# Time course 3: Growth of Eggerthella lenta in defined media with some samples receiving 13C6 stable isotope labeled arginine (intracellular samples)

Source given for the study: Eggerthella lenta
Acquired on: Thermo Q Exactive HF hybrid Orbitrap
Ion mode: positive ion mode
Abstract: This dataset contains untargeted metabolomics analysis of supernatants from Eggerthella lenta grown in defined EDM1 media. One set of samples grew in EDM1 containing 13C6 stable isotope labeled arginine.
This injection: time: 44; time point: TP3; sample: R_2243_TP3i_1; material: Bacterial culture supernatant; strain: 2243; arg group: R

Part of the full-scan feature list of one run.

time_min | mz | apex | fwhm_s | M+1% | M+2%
5.22 | 213.1971 | 5.1e4 | 6 | - | -
5.23 | 60.0446 | 7.9e5 | 11 | - | -
5.23 | 214.0740 | 4.4e5 | 59 | - | -
5.23 | 73.0762 | 3.7e5 | 26 | - | -
5.23 | 214.1491 | 2.9e5 | 9 | - | -
5.23 | 146.0273 | 1.2e5 | 43 | - | -
5.23 | 141.9694 | 5.8e4 | 9 | - | -
5.23 | 124.0759 | 4.7e4 | 3 | - | -
5.23 | 80.0496 | 4.7e4 | 13 | - | -
5.23 | 163.1230 | 4.7e4 | 5 | - | -
5.23 | 540.3306 | 4.6e4 | 21 | - | -
5.23 | 256.1001 | 4.6e4 | 3 | - | -
5.24 | 77.0390 | 6.7e5 | 73 | - | -
5.24 | 102.0915 | 2.6e5 | 5 | - | -
5.24 | 215.1045 | 1.2e5 | 12 | - | -
5.24 | 214.1190 | 1.2e5 | 11 | - | -
5.24 | 198.1958 | 8.8e4 | 7 | - | -
5.24 | 101.0962 | 7.8e4 | 14 | - | -
5.24 | 74.1088 | 5.3e4 | 3 | - | -
5.26 | 214.0305 | 2.9e5 | 7 | - | -
5.26 | 112.0758 | 5.0e4 | 13 | - | -
5.26 | 118.0676 | 4.7e4 | 6 | - | -
5.27 | 209.0923 | 5.6e4 | 20 | - | -
5.27 | 694.9240 | 4.9e4 | 10 | - | -
5.27 | 212.1649 | 4.4e4 | 5 | - | -
5.28 | 214.1450 | 2.6e5 | 5 | 15 | -
5.28 | 320.2071 | 2.1e5 | 3 | - | -
5.28 | 357.8239 | 4.6e4 | 11 | - | -
5.29 | 214.0638 | 1.5e5 | 7 | - | -
5.29 | 204.0865 | 1.4e5 | 3 | - | -
5.29 | 99.0139 | 1.2e5 | 6 | - | -
5.29 | 276.1268 | 6.3e4 | 5 | - | -
5.29 | 186.0759 | 5.3e4 | 4 | - | -
5.29 | 208.1699 | 4.8e4 | 10 | - | -
5.29 | 230.2476 | 4.5e4 | 6 | - | -
5.29 | 138.0552 | 4.3e4 | 5 | - | -
5.31 | 198.1955 | 7.7e4 | 6 | - | -
5.31 | 196.1479 | 4.4e4 | 7 | - | -
5.32 | 217.0980 | 7.1e4 | 25 | - | -
5.33 | 60.0446 | 7.1e5 | 4 | - | -
